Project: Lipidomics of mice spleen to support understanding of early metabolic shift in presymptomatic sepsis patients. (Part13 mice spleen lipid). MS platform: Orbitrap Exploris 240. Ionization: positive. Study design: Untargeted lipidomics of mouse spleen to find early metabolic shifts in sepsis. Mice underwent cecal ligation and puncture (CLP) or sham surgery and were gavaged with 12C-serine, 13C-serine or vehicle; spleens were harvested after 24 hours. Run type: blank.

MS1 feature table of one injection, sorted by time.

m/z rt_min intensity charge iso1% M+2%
241.215 0.55 2.1e6 2 27 -
221.170 0.55 1.2e6 - - -
555.355 0.55 7.0e5 - - -
577.367 0.55 6.1e5 2 55 -
643.409 0.55 2.9e5 - - -
768.537 0.56 1.4e6 - - -
467.301 0.56 1.3e6 2 31 -
445.288 0.56 1.2e6 - - -
740.464 0.56 1.1e6 1 35 -
511.328 0.56 1.1e6 2 41 -
489.314 0.56 1.1e6 - - -
401.262 0.56 1.0e6 - - -
423.275 0.56 9.9e5 - - -
533.341 0.56 9.4e5 - - -
379.249 0.56 8.2e5 - - -
256.851 0.56 8.0e5 - - -
370.735 0.56 7.3e5 - - -
784.490 0.56 7.2e5 - - -
219.712 0.56 6.7e5 - - -
392.749 0.56 4.0e5 - - -
241.204 0.56 3.7e5 - - -
696.438 0.57 1.5e6 1 37 -
246.206 0.57 7.5e5 - - -
348.722 0.57 5.5e5 - - -
560.328 0.57 5.0e5 - - -
516.302 0.57 3.7e5 - - -
472.276 0.57 3.3e5 - - -
357.235 0.57 3.1e5 - - -
585.374 0.57 2.7e5 - - -
463.801 0.57 1.9e5 - - -
277.105 0.58 2.2e6 - - -
356.264 0.58 1.9e6 - - -
400.290 0.58 1.9e6 - - -
393.210 0.58 1.7e6 - - -
409.183 0.58 1.4e6 - - -
415.254 0.58 1.4e6 - - -
312.238 0.58 1.2e6 - - -
342.249 0.58 1.1e6 - - -
437.236 0.58 1.0e6 - - -
298.222 0.58 9.0e5 - - -
256.176 0.58 8.6e5 - - -
534.347 0.58 6.8e5 - - -
474.291 0.58 6.7e5 - - -
453.210 0.58 6.6e5 - - -
350.187 0.58 6.6e5 - - -
467.348 0.58 5.9e5 - - -
360.238 0.58 5.8e5 - - -
460.275 0.58 4.9e5 - - -
456.793 0.58 4.5e5 - - -
518.317 0.58 4.1e5 - - -
578.373 0.58 3.9e5 - - -
358.207 0.58 3.4e5 - - -
446.260 0.58 3.2e5 - - -
400.273 0.58 2.9e5 - - -
548.367 0.58 2.2e5 - - -
288.922 0.58 2.2e5 - - -
227.452 0.58 2.0e5 - - -
272.186 0.59 1.9e6 - - -
402.270 0.59 1.5e6 - - -
314.217 0.59 1.4e6 - - -
372.259 0.59 1.3e6 - - -
342.212 0.59 1.2e6 - - -
297.191 0.59 1.2e6 - - -
351.243 0.59 1.1e6 3 55 -
372.221 0.59 1.1e6 - - -
446.296 0.59 1.0e6 - - -
386.239 0.59 1.0e6 - - -
490.322 0.59 8.8e5 - - -
416.285 0.59 7.2e5 - - -
416.249 0.59 7.0e5 - - -
430.265 0.59 6.6e5 - - -
203.086 0.59 6.3e5 - - -
460.312 0.59 5.6e5 - - -
434.780 0.59 5.2e5 - - -
221.138 0.59 3.5e5 - - -
287.127 0.59 3.4e5 - - -
326.198 0.59 3.1e5 - - -
341.217 0.59 2.9e5 - - -
402.233 0.59 2.5e5 - - -
245.100 0.59 2.1e5 - - -
233.079 0.59 1.7e5 - - -
347.204 0.60 2.1e6 - - -
513.353 0.60 1.6e6 1 25 -
248.222 0.60 1.4e6 - - -
460.254 0.60 8.2e5 - - -
400.254 0.60 8.2e5 - - -
375.767 0.60 6.6e5 - - -
370.244 0.60 5.0e5 - - -
257.180 0.60 4.9e5 - - -
328.195 0.60 4.8e5 - - -
532.332 0.60 3.1e5 - - -
514.311 0.60 2.6e5 - - -
406.220 0.60 2.6e5 - - -
325.222 0.61 1.7e6 1 14 -
405.246 0.61 6.8e5 - - -
215.125 0.61 4.4e5 - - -
312.202 0.61 4.2e5 - - -
238.099 0.61 4.2e5 - - -
743.432 0.61 3.8e5 - - -
311.206 0.61 2.8e5 - - -
